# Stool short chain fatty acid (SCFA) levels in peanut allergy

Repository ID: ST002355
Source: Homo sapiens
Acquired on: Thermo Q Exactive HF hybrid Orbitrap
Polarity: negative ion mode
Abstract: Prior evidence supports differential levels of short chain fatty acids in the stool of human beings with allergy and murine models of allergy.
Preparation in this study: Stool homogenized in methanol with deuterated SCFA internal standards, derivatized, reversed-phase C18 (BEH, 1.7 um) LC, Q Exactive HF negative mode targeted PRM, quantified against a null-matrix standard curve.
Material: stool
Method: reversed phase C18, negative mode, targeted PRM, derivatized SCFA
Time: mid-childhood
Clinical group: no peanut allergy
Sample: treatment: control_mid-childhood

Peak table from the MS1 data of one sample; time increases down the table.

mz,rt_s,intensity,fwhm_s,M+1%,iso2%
242.8744,300,9.2e3,12,-,-
215.0665,300,7.7e3,4,-,-
438.8732,300,1.3e4,69,-,-
384.8930,300,1.1e4,60,-,-
168.9474,300,9.6e3,5,-,-
158.8917,300,7.5e3,8,-,-
157.0606,300,7.3e3,2,-,-
213.0372,300,7.0e3,5,-,-
284.9059,300,7.0e3,11,-,-
191.9302,300,6.2e3,1,-,-
470.8853,300,8.6e3,18,-,-
291.8645,300,8.6e3,28,-,-
271.9067,300,8.0e3,15,-,-
299.8406,300,6.7e3,3,-,-
314.0989,301,1.2e4,5,-,-
257.0484,301,8.9e3,20,-,-
162.9070,301,7.3e3,3,-,-
226.0689,301,6.5e3,3,-,-
292.8999,301,6.2e3,7,-,-
218.9335,301,1.1e4,68,-,-
259.9088,301,8.3e3,3,-,-
368.9187,301,7.3e3,7,-,-
159.8588,301,8.8e3,6,-,-
273.0976,301,7.6e3,2,-,-
238.8800,301,6.6e3,3,-,-
282.9530,301,6.3e3,3,-,-
168.9463,301,8.2e3,3,-,-
306.8769,301,7.9e3,8,-,-
341.9049,301,7.2e3,3,-,-
198.9217,301,7.2e3,9,-,-
243.9170,301,6.5e3,4,-,-
308.9113,302,7.1e3,2,-,-
317.9214,302,6.4e3,4,-,-
361.1076,302,2.5e4,6,-,-
165.9294,302,9.0e3,14,-,-
237.9554,302,8.8e3,31,-,-
242.8867,302,7.9e3,4,-,-
350.9230,302,7.2e3,2,-,-
377.0944,302,1.5e4,6,-,-
247.8895,302,6.3e3,3,-,-
496.0791,302,6.1e3,2,-,-
206.0562,303,2.5e4,6,-,-
352.0725,303,1.3e4,5,-,-
226.1099,303,9.8e3,24,-,-
189.0758,303,9.3e3,12,-,-
319.8885,303,7.7e3,7,-,-
191.9304,303,6.4e3,1,-,-
168.9470,303,8.5e3,4,-,-
282.8794,303,7.0e3,7,-,-
192.9700,303,6.7e3,3,-,-
340.8764,303,6.5e3,3,-,-
428.0915,303,2.9e4,6,-,-
418.0631,303,7.0e3,3,-,-
213.0760,303,6.8e3,10,-,-
172.8291,303,6.4e3,3,-,-
214.8913,303,6.4e3,2,-,-
164.0453,304,1.1e4,11,-,-
217.1073,304,8.5e3,10,-,-
226.8998,304,8.1e3,5,-,-
198.8846,304,7.1e3,11,-,-
281.8542,304,7.7e3,2,-,-
173.0444,304,7.0e3,7,-,-
334.1151,304,1.4e4,3,-,-
375.8430,304,7.2e3,5,-,-
312.8751,304,8.5e3,2,-,-
199.0015,305,7.0e3,2,-,-
239.9344,305,7.3e3,3,-,-
159.0843,305,7.3e3,2,-,-
161.8928,305,7.1e3,3,-,-
243.0867,305,7.0e3,3,-,-
213.0371,305,6.9e3,3,-,-
158.8917,306,7.5e3,5,-,-
464.8683,306,9.2e3,35,-,-
189.0870,306,6.3e3,2,-,-
384.8743,306,8.7e3,25,-,-
417.9245,306,7.0e3,2,-,-
236.9115,306,6.9e3,3,-,-
322.1515,307,1.2e4,3,-,-
391.8962,307,9.9e3,6,-,-
273.9228,307,7.9e3,2,-,-
333.8769,307,7.1e3,3,-,-
312.9348,307,6.8e3,9,-,-
324.8581,307,6.2e3,2,-,-
214.9696,307,6.1e3,2,-,-
289.8897,307,8.6e3,3,-,-
247.8895,307,8.4e3,1,-,-
183.0651,307,7.5e3,3,-,-
246.9228,307,7.3e3,7,-,-
306.8581,307,8.7e3,17,-,-
423.8424,307,6.9e3,12,-,-
245.8924,307,6.8e3,5,-,-
175.1155,308,2.6e4,3,-,-
178.8143,308,1.6e4,30,-,-
269.0484,308,1.3e4,51,-,-
308.1359,308,1.2e4,2,-,-
168.9475,308,8.6e3,3,-,-
178.8776,308,8.2e3,3,-,-
187.9103,308,7.5e3,12,-,-
462.8783,308,7.1e3,3,-,-
164.8943,308,6.5e3,5,-,-
352.9117,308,6.3e3,2,-,-
164.8349,308,8.5e3,5,-,-
222.9187,308,8.0e3,10,-,-
319.8885,308,7.9e3,5,-,-
227.0917,308,7.8e3,6,-,-
387.8751,308,6.2e3,2,-,-
284.9153,308,7.9e3,5,-,-
258.8914,308,6.5e3,13,-,-
159.9806,308,9.0e3,15,-,-
266.9940,308,8.4e3,18,-,-
191.9308,308,7.3e3,3,-,-
162.9071,308,7.1e3,3,-,-
231.0868,308,6.8e3,4,-,-
168.9468,308,6.8e3,3,-,-
180.9295,309,1.1e4,4,-,-
452.8711,309,8.1e3,3,-,-
284.9058,309,6.7e3,2,-,-
217.9578,309,1.0e4,3,-,-
199.0015,309,6.5e3,4,-,-
362.9745,309,2.8e4,4,-,-
259.9089,309,9.1e3,5,-,-
210.9827,309,8.5e3,28,-,-
350.9231,309,7.7e3,22,-,-
383.0368,310,2.6e4,3,-,-
383.0274,310,1.9e4,3,-,-
367.0420,310,1.7e4,4,-,-
389.9400,310,1.5e4,4,-,-
381.0140,310,1.2e4,3,-,-
383.0072,310,1.2e4,3,-,-
451.0148,310,8.9e3,3,-,-
203.8434,310,8.3e3,2,-,-
242.8867,310,7.5e3,8,-,-
380.9923,310,7.2e3,2,-,-
391.0213,310,2.1e4,3,-,-
450.9946,310,1.4e4,4,-,-
378.9952,310,1.2e4,3,-,-
396.9531,310,1.0e4,3,-,-
332.0627,310,1.0e4,3,-,-
365.0031,310,9.8e3,3,-,-
203.0915,310,7.9e3,13,-,-
373.9044,310,7.6e3,3,-,-
200.9971,310,7.0e3,3,-,-
215.0665,310,6.7e3,2,-,-
306.8581,310,6.6e3,2,-,-
359.9687,310,2.6e4,5,-,-
397.9715,310,2.1e4,4,-,-
457.0116,310,1.7e4,4,-,-
377.0584,310,1.2e4,3,-,-
180.9297,310,1.2e4,2,-,-
451.0243,310,1.1e4,4,-,-
317.9214,310,7.5e3,5,-,-
387.9429,311,2.0e4,4,-,-
465.9589,311,1.2e4,3,-,-
226.9000,311,8.7e3,3,-,-
416.0432,311,1.8e4,3,-,-
417.0164,311,1.0e4,3,-,-
429.0422,311,8.9e3,3,-,-
188.8865,311,8.8e3,23,-,-
357.0134,311,8.2e3,3,-,-
246.9228,311,7.7e3,3,-,-
361.9665,311,2.1e4,4,-,-
187.9408,311,9.6e3,28,-,-
189.0870,311,6.3e3,3,-,-
214.1440,311,9.0e3,31,-,-
469.9122,311,8.0e3,3,-,-
295.1041,311,7.6e3,2,-,-
439.4239,311,6.2e3,2,-,-
259.9089,312,6.9e3,3,-,-
332.9155,312,6.2e3,3,-,-
159.9806,312,8.3e3,18,-,-
247.8895,312,7.1e3,8,-,-
265.0936,312,7.1e3,2,-,-
261.8504,312,6.9e3,5,-,-
245.8924,312,6.7e3,4,-,-
420.2723,312,2.1e4,3,-,-
306.8768,312,8.9e3,19,-,-
369.8603,312,8.2e3,25,-,-
301.0746,312,6.7e3,3,-,-
198.8842,313,7.1e3,4,-,-
176.8161,313,1.2e4,59,-,-
384.8743,313,8.1e3,8,-,-
400.9088,313,8.1e3,2,-,-
289.8897,313,7.4e3,6,-,-
174.9328,313,7.0e3,2,-,-
426.8476,313,6.3e3,4,-,-
390.8913,313,8.1e3,3,-,-
345.8636,313,8.0e3,19,-,-
317.9214,313,7.3e3,4,-,-
282.8795,313,7.0e3,6,-,-
186.9112,313,6.7e3,7,-,-
203.8434,314,8.9e3,14,-,-
366.9300,314,7.3e3,6,-,-
251.0779,314,1.4e4,3,-,-
189.0291,314,7.2e3,2,-,-
309.8558,314,6.9e3,3,-,-
333.8769,314,6.7e3,5,-,-
157.8617,314,8.0e3,7,-,-
231.0867,314,7.5e3,3,-,-
163.9402,314,7.4e3,15,-,-
191.9305,314,8.5e3,5,-,-
